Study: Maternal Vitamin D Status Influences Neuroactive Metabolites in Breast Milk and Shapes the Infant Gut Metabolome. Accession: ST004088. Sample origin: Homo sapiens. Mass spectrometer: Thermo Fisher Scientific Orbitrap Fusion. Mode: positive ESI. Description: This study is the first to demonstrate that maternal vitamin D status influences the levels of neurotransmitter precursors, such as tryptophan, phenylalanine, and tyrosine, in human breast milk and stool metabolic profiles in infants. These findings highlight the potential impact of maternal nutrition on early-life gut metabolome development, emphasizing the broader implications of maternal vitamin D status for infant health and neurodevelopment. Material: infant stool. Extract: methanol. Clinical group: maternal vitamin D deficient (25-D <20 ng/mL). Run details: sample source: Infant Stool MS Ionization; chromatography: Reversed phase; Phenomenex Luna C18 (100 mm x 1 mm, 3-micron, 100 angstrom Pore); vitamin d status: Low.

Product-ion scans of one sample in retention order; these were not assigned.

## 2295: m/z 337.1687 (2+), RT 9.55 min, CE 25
84.0443 / 0.06
86.0964 / 0.05
110.0713 / 0.14
120.0806 / 1.00
121.0839 / 0.13
128.1069 / 0.13
129.1023 / 0.05
156.0767 / 0.41
173.5414 / 0.06
173.5493 / 0.05
202.0777 / 0.09
249.6375 / 0.11
303.1457 / 0.07
314.1663 / 0.07
315.1574 / 0.06
323.1717 / 0.39
323.6732 / 0.28
324.1681 / 0.07
328.1641 / 0.14
328.6658 / 0.11
337.1693 / 0.53
498.2676 / 0.14
499.2695 / 0.06
503.2824 / 0.07
508.2516 / 0.08
526.2631 / 0.20
527.2651 / 0.06
574.2632 / 0.08

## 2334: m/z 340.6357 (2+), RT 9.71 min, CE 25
86.0965 / 0.04
116.0703 / 0.09
120.0806 / 1.00
121.0841 / 0.07
150.9331 / 0.04
150.9393 / 0.05
176.0528 / 0.08
202.0777 / 0.11
340.6363 / 0.26
432.2023 / 0.13
464.1738 / 0.08
533.1964 / 0.38
534.2000 / 0.10
561.1909 / 0.15

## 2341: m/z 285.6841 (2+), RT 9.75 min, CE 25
84.0807 / 0.58
85.0282 / 0.26
86.0964 / 0.74
88.0392 / 0.37
116.0707 / 0.25
120.0808 / 0.35
127.0863 / 0.31
129.1023 / 0.34
130.0862 / 0.71
131.2134 / 0.25
134.0968 / 0.29
147.1126 / 0.60
173.5408 / 0.30
183.1501 / 0.24
186.1236 / 0.60
202.0777 / 0.76
231.3342 / 0.24
244.1128 / 0.44
244.1653 / 1.00
253.1653 / 0.27
262.1397 / 0.25
268.6585 / 0.75
269.1590 / 0.34
315.2168 / 0.28
357.2497 / 0.50
375.4675 / 0.28
409.2086 / 0.43
508.4205 / 0.27

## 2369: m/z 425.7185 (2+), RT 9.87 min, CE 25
116.0706 / 0.08
136.0756 / 1.00
137.0794 / 0.08
149.0447 / 0.09
167.0553 / 0.70
173.5480 / 0.07
202.0777 / 0.14
237.1235 / 0.08
279.1361 / 0.07
299.1714 / 0.07
322.1767 / 0.08
335.1823 / 0.09
344.1884 / 0.10
394.2043 / 0.10
402.7172 / 0.18
403.2102 / 0.17
403.3431 / 0.10
405.3219 / 0.07
411.7220 / 0.49
412.2238 / 0.13
416.7145 / 0.42
417.2162 / 0.21
425.7198 / 0.84
586.3182 / 0.08
669.3572 / 0.20
687.3679 / 0.33
688.3691 / 0.09
715.9108 / 0.06

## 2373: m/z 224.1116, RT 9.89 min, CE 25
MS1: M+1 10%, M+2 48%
53.0005 / 0.19
67.9022 / 0.15
76.0215 / 0.15
85.0284 / 0.84
86.9899 / 0.18
105.0005 / 0.17
113.9635 / 1.00
122.0271 / 0.24
131.9745 / 0.26
141.9584 / 0.58
147.0434 / 0.14
155.9751 / 0.26
156.9819 / 0.16
159.9692 / 0.32
178.1226 / 0.14
200.9726 / 0.33
202.0777 / 0.44

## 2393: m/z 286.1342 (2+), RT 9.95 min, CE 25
81.5222 / 0.18
84.0808 / 0.79
85.0284 / 0.64
86.0965 / 0.51
92.6420 / 0.21
97.0282 / 0.22
116.0706 / 0.73
120.0806 / 0.54
127.0392 / 0.22
129.1023 / 0.43
130.0862 / 0.44
146.2705 / 0.18
147.1125 / 0.41
162.0912 / 0.23
163.3118 / 0.19
173.0921 / 0.90
173.5453 / 1.00
177.0675 / 0.61
202.0777 / 0.50
205.7431 / 0.18
244.1134 / 0.50
262.1399 / 0.58
268.1236 / 0.53
277.8062 / 0.19
409.2082 / 0.71
410.2130 / 0.20
510.8010 / 0.19
529.8687 / 0.18

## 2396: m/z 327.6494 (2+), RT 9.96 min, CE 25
84.0808 / 0.09
86.0965 / 0.12
95.7083 / 0.07
98.9841 / 1.00
102.0549 / 0.09
116.0705 / 0.13
120.0652 / 0.20
120.0806 / 0.42
130.0863 / 0.09
150.7674 / 0.07
166.3536 / 0.06
173.5476 / 0.08
174.9921 / 0.36
181.0971 / 0.17
202.0777 / 0.19
209.0924 / 0.17
220.2685 / 0.07
226.1030 / 0.07
251.0005 / 0.18
274.1223 / 0.10
313.6517 / 0.11
318.6449 / 0.12
349.0073 / 0.08
527.5525 / 0.07

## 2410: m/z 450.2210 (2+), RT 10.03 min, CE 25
116.0704 / 0.32
126.0549 / 0.42
129.6673 / 0.10
131.9288 / 0.10
138.0548 / 0.31
144.0653 / 0.50
157.1588 / 0.11
168.0651 / 0.19
171.1125 / 0.14
173.5453 / 0.23
185.0920 / 0.19
186.0759 / 0.77
194.3070 / 0.10
202.0777 / 0.35
204.0866 / 1.00
207.6164 / 0.11
216.6529 / 0.10
239.7546 / 0.11
252.9914 / 0.15
283.1972 / 0.11
296.1606 / 0.20
300.1563 / 0.19
315.8284 / 0.11
397.2086 / 0.23
434.6439 / 0.13
499.6613 / 0.13
526.5734 / 0.12
887.7801 / 0.12

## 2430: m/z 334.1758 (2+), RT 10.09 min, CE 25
86.0965 / 0.25
156.0768 / 0.08
159.0916 / 0.04
175.0865 / 0.30
201.1234 / 0.19
202.0777 / 0.04
203.0815 / 0.10
221.0921 / 1.00
222.0954 / 0.10
316.1658 / 0.05
334.1761 / 0.28
440.2245 / 0.07

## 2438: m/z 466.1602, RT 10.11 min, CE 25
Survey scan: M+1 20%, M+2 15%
80.9389 / 0.03
86.0965 / 0.02
110.0297 / 0.02
169.0970 / 0.06
202.0777 / 0.07
206.1792 / 0.02
257.1974 / 0.03
355.1301 / 0.05
390.0481 / 0.02
448.1536 / 0.05
466.1609 / 1.00

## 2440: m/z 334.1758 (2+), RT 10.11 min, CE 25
86.0964 / 0.24
110.0712 / 0.09
130.0650 / 0.05
141.1023 / 0.05
156.0768 / 0.18
173.5389 / 0.05
173.5473 / 0.10
175.0865 / 0.33
176.0895 / 0.04
201.1233 / 0.43
202.0777 / 0.07
202.1267 / 0.06
203.0818 / 0.10
221.0921 / 1.00
222.0954 / 0.11
227.1141 / 0.08
229.1176 / 0.05
334.1767 / 0.30
440.2263 / 0.20

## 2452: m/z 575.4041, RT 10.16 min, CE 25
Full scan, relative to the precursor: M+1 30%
146.0598 / 0.05
188.0706 / 1.00
189.0740 / 0.08
205.0972 / 0.81
206.1006 / 0.06

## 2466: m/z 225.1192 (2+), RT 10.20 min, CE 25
85.0286 / 0.28
86.9900 / 0.11
105.0006 / 0.11
107.0856 / 0.23
113.9638 / 0.07
117.9797 / 0.04
141.9586 / 0.05
144.1018 / 0.13
149.0961 / 0.10
155.6043 / 1.00
156.1060 / 0.26
162.1126 / 0.07
167.1069 / 0.07
202.0777 / 0.07
227.0396 / 0.06
284.1854 / 0.11
310.2015 / 0.07
328.2117 / 0.09

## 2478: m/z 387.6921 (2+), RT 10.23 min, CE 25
110.0712 / 0.16
111.0439 / 0.07
120.0654 / 0.34
120.0806 / 1.00
128.1072 / 0.07
129.0545 / 0.24
147.0651 / 0.22
176.1069 / 0.15
202.0777 / 0.10
239.1142 / 0.18
257.1245 / 0.38
259.1906 / 0.08
285.1349 / 0.11
300.1618 / 0.07
328.1645 / 0.12
351.6840 / 0.11
356.1785 / 0.08
356.6757 / 0.09
364.6902 / 0.19
365.1886 / 0.11
365.6806 / 0.10
369.6827 / 0.10
371.3159 / 0.09
373.6959 / 0.79
374.1975 / 0.26
378.6884 / 0.38
379.1892 / 0.14
387.6934 / 0.93

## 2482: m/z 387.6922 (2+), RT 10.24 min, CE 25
101.0596 / 0.10
110.0713 / 0.19
111.0439 / 0.18
120.0653 / 0.40
120.0806 / 1.00
121.0839 / 0.14
129.0545 / 0.51
147.0650 / 0.53
173.1286 / 0.09
173.5451 / 0.23
176.1071 / 0.15
189.1237 / 0.13
202.0777 / 0.14
239.1139 / 0.24
257.1247 / 0.45
258.1279 / 0.09
259.1902 / 0.15
300.1606 / 0.09
364.6888 / 0.12
365.1912 / 0.08
365.6829 / 0.08
371.3166 / 0.12
373.6960 / 0.57
374.1972 / 0.53
374.6972 / 0.11
378.6884 / 0.22
379.1894 / 0.21
387.6936 / 0.65

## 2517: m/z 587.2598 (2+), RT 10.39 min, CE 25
116.0705 / 0.08
126.0548 / 0.38
138.0548 / 0.26
144.0653 / 0.28
150.9342 / 0.04
168.0655 / 0.10
186.0760 / 0.52
187.0792 / 0.04
202.0777 / 0.09
204.0866 / 1.00
205.0899 / 0.13
229.1548 / 0.19
231.0976 / 0.32
344.1820 / 0.45
345.1841 / 0.05
346.1874 / 0.05
366.1399 / 0.31
367.1438 / 0.08
459.2457 / 0.25
460.2467 / 0.07

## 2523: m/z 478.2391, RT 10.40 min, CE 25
86.0965 / 0.05
164.1070 / 0.10
194.1176 / 0.06
196.1331 / 0.05
199.1805 / 0.06
212.1281 / 0.15
227.1754 / 0.05
230.1386 / 0.27
248.1493 / 0.06
277.1910 / 0.44
278.1945 / 0.05
279.1338 / 0.06
281.1494 / 0.07
289.1911 / 0.05
305.1858 / 0.21
307.2015 / 0.16
325.2122 / 0.17
335.1960 / 0.08
343.2224 / 0.05
353.2070 / 0.06
394.1987 / 0.06
394.2333 / 1.00
395.2368 / 0.17
406.2334 / 0.13
424.2439 / 0.37
425.2469 / 0.06
442.2544 / 0.11
460.2650 / 0.23

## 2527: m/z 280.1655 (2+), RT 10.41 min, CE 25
84.0808 / 0.52
86.0964 / 0.92
88.0395 / 0.18
116.0705 / 0.33
120.0807 / 0.54
132.1020 / 0.16
136.0615 / 0.23
149.0231 / 1.00
157.0764 / 0.18
162.0403 / 0.18
166.0864 / 0.61
175.0865 / 0.32
200.0706 / 0.22
202.0777 / 0.41
206.1280 / 0.15
209.1282 / 0.37
221.0922 / 0.17
226.1551 / 0.60
227.1577 / 0.15
235.1079 / 0.36
246.0764 / 0.24
260.1379 / 0.17
305.1212 / 0.15
316.1662 / 0.34
352.6729 / 0.17
410.2212 / 0.16
428.2299 / 0.21
428.7433 / 0.16

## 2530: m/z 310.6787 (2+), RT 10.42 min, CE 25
84.0809 / 0.20
85.0284 / 0.35
86.0964 / 0.19
116.0705 / 1.00
129.1022 / 0.56
134.0965 / 0.27
150.9314 / 0.17
150.9376 / 0.16
173.5445 / 0.14
197.1282 / 0.20
202.0777 / 0.38
206.0814 / 0.17
223.1075 / 0.19
225.6694 / 0.15
229.1544 / 0.23
229.6517 / 0.25
230.1498 / 0.48
241.1180 / 0.30
250.6579 / 0.54
255.1222 / 0.15
268.6563 / 0.14
269.1136 / 0.17
269.1591 / 0.17
270.1817 / 0.17
338.0595 / 0.14
343.2342 / 0.40
367.4098 / 0.14
458.2975 / 0.45

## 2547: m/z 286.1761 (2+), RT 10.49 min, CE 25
84.0810 / 0.12
84.5805 / 0.06
86.0964 / 0.31
88.0393 / 0.09
112.4246 / 0.07
114.4011 / 0.06
116.0705 / 1.00
126.8921 / 0.07
129.1023 / 0.12
142.1225 / 0.13
143.1177 / 0.38
156.2919 / 0.06
171.1126 / 0.15
173.5476 / 0.11
177.0674 / 0.21
185.5548 / 0.06
187.1078 / 0.32
192.8934 / 0.07
202.0777 / 0.20
229.1550 / 0.14
318.8555 / 0.06
340.6934 / 0.07
345.1481 / 0.06
357.2499 / 0.19
548.5741 / 0.06

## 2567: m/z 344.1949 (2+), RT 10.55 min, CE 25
84.0443 / 0.41
84.0809 / 0.33
86.0964 / 0.71
101.0709 / 0.20
102.0549 / 0.41
116.0704 / 0.45
130.0498 / 0.96
133.0607 / 0.20
147.0762 / 1.00
150.9702 / 0.17
173.5479 / 0.16
186.1237 / 0.70
200.1395 / 0.64
202.0777 / 0.38
209.1284 / 0.17
211.1079 / 0.18
213.1238 / 0.20
214.1185 / 0.30
226.1552 / 0.57
228.1349 / 0.27
229.0640 / 0.16
260.1592 / 0.21
272.1382 / 0.19
288.1718 / 0.20
300.1350 / 0.41
410.2207 / 0.25
428.2307 / 0.40
602.6530 / 0.18

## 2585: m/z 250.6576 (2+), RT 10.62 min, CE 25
70.0651 / 0.52
76.4577 / 0.12
77.3812 / 0.10
78.9924 / 0.10
83.5439 / 0.12
84.0445 / 0.12
84.0807 / 0.28
86.0964 / 0.23
86.2671 / 0.13
89.3541 / 0.12
98.9841 / 0.22
107.4816 / 0.13
116.0705 / 1.00
116.5953 / 0.12
117.0910 / 0.15
129.1022 / 0.68
137.9770 / 0.11
142.8634 / 0.15
151.0858 / 0.12
155.1365 / 0.12
173.5486 / 0.28
202.0777 / 0.40
231.7196 / 0.13
236.1405 / 0.16
254.1501 / 0.13
298.6305 / 0.13
357.2514 / 0.14

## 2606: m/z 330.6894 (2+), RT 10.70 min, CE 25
86.0966 / 0.06
98.9840 / 0.22
116.0704 / 0.46
120.0805 / 0.05
127.0866 / 0.25
141.1019 / 0.05
150.9319 / 0.05
150.9383 / 0.05
153.0034 / 0.07
155.0815 / 0.22
171.0138 / 0.24
176.9887 / 0.05
195.1126 / 0.08
201.1237 / 0.09
202.0777 / 0.11
213.1234 / 1.00
214.1269 / 0.13
221.1025 / 0.08
223.1183 / 0.05
239.1131 / 0.16
252.1345 / 0.13
266.1861 / 0.10
289.2015 / 0.09
294.1822 / 0.10
307.2123 / 0.19
349.1873 / 0.12
420.2606 / 0.14
448.2567 / 0.28

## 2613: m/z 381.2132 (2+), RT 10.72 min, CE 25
116.0701 / 0.12
136.0756 / 0.60
150.9320 / 0.14
150.9387 / 0.15
173.5422 / 0.15
181.0607 / 0.14
182.0809 / 0.21
195.1121 / 0.18
199.0713 / 0.30
202.0777 / 0.28
217.1187 / 0.13
244.6477 / 0.23
256.1287 / 0.12
314.1711 / 0.13
320.6956 / 0.18
323.6814 / 0.15
343.6975 / 0.18
353.1823 / 0.41
363.1219 / 0.12
363.2387 / 0.28
371.1918 / 0.12
372.2090 / 0.74
372.7097 / 0.20
391.2344 / 1.00
392.2397 / 0.11
470.7004 / 0.11
488.2874 / 0.22
504.4010 / 0.11

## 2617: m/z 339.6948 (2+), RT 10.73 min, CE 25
84.0807 / 0.18
92.2613 / 0.17
141.1020 / 0.79
150.9338 / 0.22
169.0970 / 0.67
169.4536 / 0.21
173.5426 / 0.23
173.7286 / 0.18
197.1286 / 0.25
202.0777 / 0.52
217.1182 / 0.64
266.1509 / 0.30
294.1807 / 0.35
295.1721 / 0.52
296.1606 / 1.00
314.1714 / 0.88
322.1401 / 0.47
330.6884 / 0.20
365.2184 / 0.36
374.7729 / 0.19
375.5125 / 0.19
462.2722 / 0.38
463.2747 / 0.21
618.4525 / 0.18
658.2108 / 0.22

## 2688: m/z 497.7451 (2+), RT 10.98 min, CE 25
173.5462 / 0.04
175.0712 / 0.04
185.0556 / 0.09
195.1127 / 0.05
202.0777 / 0.06
212.1392 / 0.06
242.0771 / 0.29
260.0880 / 0.20
274.1398 / 0.20
294.1812 / 0.25
295.1850 / 0.06
296.1607 / 0.04
303.1302 / 0.05
323.6820 / 0.07
331.1250 / 0.28
332.1278 / 0.05
353.1820 / 0.07
371.1926 / 1.00
372.1959 / 0.19
409.2087 / 0.06
596.3041 / 0.06
624.2989 / 0.33
625.3003 / 0.11
646.3566 / 0.11
647.3554 / 0.04
664.3658 / 0.37
665.3693 / 0.15

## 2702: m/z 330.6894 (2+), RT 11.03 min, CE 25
85.0284 / 0.11
86.0964 / 0.28
98.9840 / 0.34
116.0705 / 0.35
127.0865 / 0.19
143.1179 / 0.09
151.0748 / 0.08
155.0189 / 0.08
155.0816 / 0.34
171.0139 / 0.47
173.5471 / 0.10
185.1649 / 0.46
195.1122 / 0.06
202.0777 / 0.16
213.1233 / 1.00
213.1598 / 0.37
214.1270 / 0.07
239.1128 / 0.28
252.1339 / 0.18
266.1859 / 0.11
307.2124 / 0.39
308.2139 / 0.13
349.1871 / 0.11
420.2618 / 0.14
448.2560 / 0.39
449.2579 / 0.07
492.2081 / 0.09
506.2983 / 0.09

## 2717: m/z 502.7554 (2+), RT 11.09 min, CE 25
126.0549 / 0.06
127.0865 / 0.05
159.0763 / 0.09
173.5455 / 0.06
187.0712 / 0.08
195.1127 / 0.06
202.0777 / 0.09
229.1544 / 0.04
244.0932 / 0.06
252.1340 / 0.04
274.1399 / 0.20
296.1604 / 0.08
309.1926 / 0.04
314.1713 / 0.07
341.1451 / 0.08
353.1819 / 0.14
371.1927 / 1.00
372.1968 / 0.17
391.2339 / 0.10
438.1978 / 0.06
448.2566 / 0.10
493.7502 / 0.06
506.2614 / 0.07
616.3081 / 0.05
634.3187 / 0.33
635.3217 / 0.19
646.3553 / 0.11
664.3677 / 0.07

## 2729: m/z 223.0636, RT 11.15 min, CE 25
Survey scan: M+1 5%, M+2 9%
113.9637 / 1.00
131.9744 / 0.22
137.9644 / 0.20
141.9584 / 0.78
149.0234 / 0.21
150.9377 / 0.13
155.9750 / 0.43
159.9690 / 0.40
177.9561 / 0.41
200.9724 / 0.41
202.0777 / 0.41
209.0117 / 0.17
223.0637 / 0.68

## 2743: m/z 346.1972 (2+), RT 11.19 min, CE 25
86.0964 / 0.14
132.1019 / 0.12
142.0857 / 0.05
150.9402 / 0.04
186.1488 / 0.16
187.1077 / 1.00
187.1439 / 0.09
187.1524 / 0.04
201.1234 / 0.50
202.0777 / 0.09
205.0817 / 0.05
215.1027 / 0.42
229.1181 / 0.18
346.1981 / 0.08

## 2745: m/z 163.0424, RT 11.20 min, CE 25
57.0700 / 0.62
61.0106 / 0.38
75.0265 / 0.55
78.8803 / 0.27
89.0598 / 0.86
105.0334 / 0.54
127.0182 / 1.00
134.0811 / 0.37
145.0646 / 0.42
149.9118 / 0.38

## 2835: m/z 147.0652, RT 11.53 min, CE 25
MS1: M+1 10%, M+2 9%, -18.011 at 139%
55.0543 / 0.60
72.0808 / 0.39
84.0809 / 0.67
91.0543 / 0.31
100.0755 / 0.66
101.0596 / 0.71
114.9714 / 0.63
116.9183 / 0.34
118.0650 / 1.00
118.9116 / 0.32
123.9641 / 0.59
129.0547 / 0.32
138.0468 / 0.33

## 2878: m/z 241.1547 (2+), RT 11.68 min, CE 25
69.0698 / 0.24
72.9373 / 0.13
84.0807 / 0.30
86.0967 / 0.18
90.9479 / 0.14
101.0597 / 0.26
111.0440 / 0.16
113.9636 / 1.00
131.9741 / 0.73
131.9868 / 0.11
139.0078 / 0.11
159.9817 / 0.78
173.5465 / 0.15
177.9921 / 0.19
192.9790 / 0.10
193.1333 / 0.23
195.0441 / 0.17
195.1492 / 0.33
196.0026 / 0.47
201.0081 / 0.95
202.0777 / 0.25
218.1519 / 0.45
218.6526 / 0.18
219.0189 / 0.89
220.1443 / 0.15
261.1729 / 0.10
321.2286 / 0.10
367.2346 / 0.16

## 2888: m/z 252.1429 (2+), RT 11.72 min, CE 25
81.0698 / 0.18
85.0284 / 0.58
93.0698 / 0.12
104.1068 / 0.12
119.0854 / 0.17
122.5192 / 0.10
144.1019 / 0.10
147.0801 / 0.10
148.1116 / 0.13
148.5963 / 0.22
154.5966 / 0.18
161.0475 / 0.10
161.6042 / 0.48
162.1125 / 0.30
168.3091 / 0.11
168.6114 / 0.10
169.6201 / 0.15
173.5480 / 0.11
182.6277 / 1.00
183.1292 / 0.34
202.0777 / 0.27
230.1524 / 0.30
252.1440 / 0.13
284.1857 / 0.12
326.2926 / 0.10
338.2314 / 0.19
344.2068 / 0.10
480.9202 / 0.11

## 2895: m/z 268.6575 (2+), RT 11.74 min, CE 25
79.2779 / 0.10
84.0808 / 0.19
86.0964 / 0.19
120.0806 / 1.00
128.0706 / 0.21
129.1385 / 0.30
136.0619 / 0.10
139.0501 / 0.12
157.9743 / 0.13
157.9864 / 0.40
166.0863 / 0.34
173.5417 / 0.15
173.5487 / 0.16
177.0045 / 0.35
202.0777 / 0.29
204.0168 / 0.14
222.0027 / 0.18
223.1542 / 0.12
225.1228 / 0.10
227.0081 / 0.14
246.0396 / 0.21
264.0488 / 0.24
284.1974 / 0.10
288.2592 / 0.09
371.2287 / 0.16
403.6176 / 0.11
514.3098 / 0.10
521.8392 / 0.14

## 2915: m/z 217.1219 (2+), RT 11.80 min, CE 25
67.0544 / 0.06
69.0699 / 0.06
76.0217 / 0.06
81.0700 / 0.17
85.0285 / 0.79
86.9900 / 0.40
95.0491 / 0.04
105.0005 / 0.27
109.0648 / 0.17
109.1013 / 0.13
144.1019 / 0.06
162.1124 / 0.54
195.0444 / 0.04
204.1231 / 0.05
244.1544 / 0.11
253.1432 / 0.08
256.1541 / 0.13
258.1700 / 0.10
270.1699 / 0.20
312.2168 / 1.00
313.2202 / 0.23

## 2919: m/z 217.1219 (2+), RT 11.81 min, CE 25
67.0544 / 0.05
69.0701 / 0.05
76.0217 / 0.04
81.0700 / 0.18
85.0285 / 0.85
86.9900 / 0.34
95.0492 / 0.05
105.0006 / 0.24
109.0649 / 0.17
109.1013 / 0.11
122.0269 / 0.05
144.1019 / 0.10
162.1125 / 0.59
163.1159 / 0.05
195.0444 / 0.08
204.1231 / 0.05
244.1542 / 0.11
253.1435 / 0.07
256.1544 / 0.14
258.1699 / 0.10
270.1700 / 0.21
271.1730 / 0.04
312.2166 / 1.00
313.2201 / 0.18

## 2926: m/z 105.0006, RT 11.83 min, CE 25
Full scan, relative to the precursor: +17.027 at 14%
54.6210 / 0.95
54.7890 / 0.85
54.9237 / 0.88
57.2963 / 0.78
66.3650 / 1.00
66.4091 / 0.82
68.0908 / 0.87
73.2765 / 0.82
89.4367 / 0.94
93.3271 / 0.94
98.6980 / 0.94
99.1894 / 0.91

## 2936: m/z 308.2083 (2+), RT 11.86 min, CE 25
76.8536 / 0.12
78.6262 / 0.12
84.0808 / 0.16
89.3459 / 0.11
90.2501 / 0.12
120.0654 / 1.00
121.9561 / 0.12
128.0705 / 0.25
129.1917 / 0.12
131.2682 / 0.12
153.0034 / 0.13
155.0197 / 0.17
171.0138 / 0.39
171.1127 / 0.20
173.5423 / 0.26
173.5503 / 0.17
195.1860 / 0.15
196.7736 / 0.12
202.0777 / 0.36
223.1807 / 0.36
239.1133 / 0.13
251.1756 / 0.22
252.8865 / 0.12
308.2123 / 0.13
397.2815 / 0.20
462.1103 / 0.12
610.8271 / 0.13

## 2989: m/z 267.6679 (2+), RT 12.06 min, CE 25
72.0808 / 0.25
73.0450 / 0.13
84.0808 / 0.50
89.0597 / 0.51
95.0856 / 0.15
96.6804 / 0.13
97.2811 / 0.13
99.6111 / 0.14
103.0751 / 0.24
112.9847 / 0.15
133.0858 / 0.41
136.0614 / 0.18
136.5985 / 0.15
156.8470 / 0.14
173.5472 / 0.26
202.0777 / 0.42
209.1280 / 0.16
221.6627 / 0.58
222.1642 / 0.24
244.6650 / 0.70
245.1669 / 0.33
260.1748 / 0.16
265.3192 / 0.15
288.1707 / 1.00
289.1736 / 0.15
294.2137 / 0.14
395.8679 / 0.18

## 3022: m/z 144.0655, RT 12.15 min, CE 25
55.0543 / 0.75
59.8974 / 0.34
72.0809 / 0.55
84.0808 / 0.45
91.0543 / 0.54
98.9123 / 0.37
100.0756 / 0.73
101.0596 / 1.00
114.9714 / 0.67
118.0650 / 0.79
123.9641 / 0.98
130.0861 / 0.34

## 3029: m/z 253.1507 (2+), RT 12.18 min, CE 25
69.0701 / 0.28
71.6072 / 0.21
77.7539 / 0.20
78.0788 / 0.22
82.7468 / 0.22
85.0284 / 0.96
95.0856 / 0.39
98.9840 / 0.24
109.1012 / 0.23
111.3183 / 0.21
122.0271 / 0.32
122.5623 / 0.25
150.9306 / 0.30
150.9369 / 0.32
150.9672 / 0.24
155.6042 / 0.73
162.6120 / 0.62
173.5454 / 0.36
183.6354 / 1.00
184.1367 / 0.26
202.0777 / 0.68
229.5094 / 0.20
382.2589 / 0.24
384.2749 / 0.84
392.7925 / 0.23

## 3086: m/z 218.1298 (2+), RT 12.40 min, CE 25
70.4112 / 0.17
83.6537 / 0.18
85.0284 / 1.00
86.8436 / 0.21
86.9899 / 0.34
88.0759 / 0.19
88.9163 / 0.18
96.1414 / 0.20
112.4401 / 0.19
127.4165 / 0.19
133.2023 / 0.18
135.7370 / 0.17
153.9370 / 0.41
162.1121 / 0.32
163.4892 / 0.19
173.5453 / 0.54
176.9715 / 0.21
189.6711 / 0.19
202.0777 / 0.63
214.6143 / 0.20
258.1704 / 0.50
272.1862 / 0.65
314.2328 / 0.95
319.9922 / 0.22
342.6125 / 0.24
382.0768 / 0.19

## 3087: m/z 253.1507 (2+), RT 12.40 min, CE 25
81.0699 / 0.22
82.6664 / 0.16
83.0856 / 0.30
85.0284 / 1.00
85.9773 / 0.16
94.7531 / 0.16
102.1900 / 0.17
107.0856 / 0.20
109.1013 / 0.30
122.0268 / 0.56
136.9247 / 0.15
148.5963 / 0.23
150.9321 / 0.27
150.9384 / 0.18
155.6042 / 0.51
162.6121 / 0.41
173.5441 / 0.26
183.6357 / 0.18
202.0777 / 0.49
260.1503 / 0.23
272.1874 / 0.25
282.7829 / 0.17
284.1852 / 0.34
315.8934 / 0.16
374.3396 / 0.20
384.2758 / 0.57
385.2805 / 0.17
398.6461 / 0.17

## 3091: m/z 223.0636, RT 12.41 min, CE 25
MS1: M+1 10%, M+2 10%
78.0699 / 0.08
103.1168 / 0.10
113.9636 / 1.00
114.9235 / 0.08
129.8364 / 0.08
131.9744 / 0.13
132.9587 / 0.14
137.9637 / 0.12
141.9585 / 0.57
149.0231 / 0.12
150.9314 / 0.07
150.9417 / 0.09
150.9631 / 0.09
155.9746 / 0.48
156.9824 / 0.29
159.9691 / 0.34
174.9932 / 0.12
177.9567 / 0.20
190.2407 / 0.08
200.9726 / 0.40
202.0777 / 0.24
209.0111 / 0.11
223.0638 / 0.25

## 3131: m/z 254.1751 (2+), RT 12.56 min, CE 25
85.4810 / 0.05
86.8816 / 0.05
89.0598 / 0.06
97.8304 / 0.06
106.0026 / 0.06
112.7884 / 0.06
114.3349 / 0.06
115.5722 / 0.06
117.2066 / 0.05
117.4310 / 0.05
118.9520 / 0.05
133.6921 / 0.06
166.6628 / 0.06
173.5444 / 0.07
185.1669 / 0.30
185.6690 / 0.11
199.1644 / 1.00
199.6659 / 0.44
202.0777 / 0.20
213.1618 / 0.33
213.6640 / 0.11
222.1671 / 0.31
222.6689 / 0.20
238.4814 / 0.07
355.2747 / 0.19

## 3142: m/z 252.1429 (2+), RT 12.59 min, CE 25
81.0699 / 0.26
85.0107 / 0.12
85.0284 / 0.78
88.0393 / 1.00
95.0855 / 0.27
109.1012 / 0.11
130.0863 / 0.16
147.5884 / 0.16
149.5862 / 0.12
154.5965 / 0.14
162.1125 / 0.42
166.5800 / 0.24
169.1044 / 0.33
170.0481 / 0.14
170.6095 / 0.17
173.5455 / 0.31
179.5876 / 0.28
191.6332 / 0.28
202.0777 / 0.23
220.6275 / 0.13
230.1387 / 0.11
232.1177 / 0.14
246.1339 / 0.23
252.1441 / 0.20
274.1651 / 0.15
339.1618 / 0.13
416.2469 / 0.60
417.2505 / 0.29

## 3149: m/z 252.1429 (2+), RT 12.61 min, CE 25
81.0699 / 0.25
85.0284 / 0.61
88.0393 / 1.00
95.0855 / 0.38
105.0699 / 0.26
130.0862 / 0.15
144.1018 / 0.15
147.5889 / 0.13
161.6045 / 0.15
162.1124 / 0.39
163.6013 / 0.12
166.5794 / 0.12
169.1044 / 0.28
170.0479 / 0.17
173.5459 / 0.14
177.1016 / 0.14
179.5880 / 0.21
191.6325 / 0.20
202.0777 / 0.24
230.1386 / 0.18
243.6297 / 0.12
246.1336 / 0.24
252.1432 / 0.16
274.1646 / 0.27
288.1811 / 0.15
302.1961 / 0.16
416.2469 / 0.79
417.2510 / 0.20

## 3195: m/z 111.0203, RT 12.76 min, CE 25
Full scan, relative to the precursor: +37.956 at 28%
72.9371 / 0.09
77.9988 / 0.30
87.0041 / 1.00
88.0043 / 0.43
90.9477 / 0.15
96.0093 / 0.04
97.0095 / 0.13
108.9582 / 0.07

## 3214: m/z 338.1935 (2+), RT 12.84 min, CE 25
80.8657 / 0.12
89.0597 / 0.64
99.0437 / 0.18
118.2278 / 0.13
133.0857 / 0.55
150.9073 / 0.13
150.9281 / 0.15
150.9513 / 0.13
155.0714 / 0.15
173.5447 / 0.14
202.0777 / 0.40
208.0604 / 1.00
241.1360 / 0.18
251.7705 / 0.14
293.1491 / 0.16
294.2973 / 0.13
299.0617 / 0.41
453.2604 / 0.13

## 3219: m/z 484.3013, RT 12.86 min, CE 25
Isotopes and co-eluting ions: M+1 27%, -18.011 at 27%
110.0009 / 0.08
150.9330 / 0.16
156.0767 / 0.33
193.8960 / 0.09
202.0777 / 0.28
317.2108 / 0.18
335.7070 / 0.10
370.1466 / 0.09
444.2057 / 0.66
484.3026 / 1.00
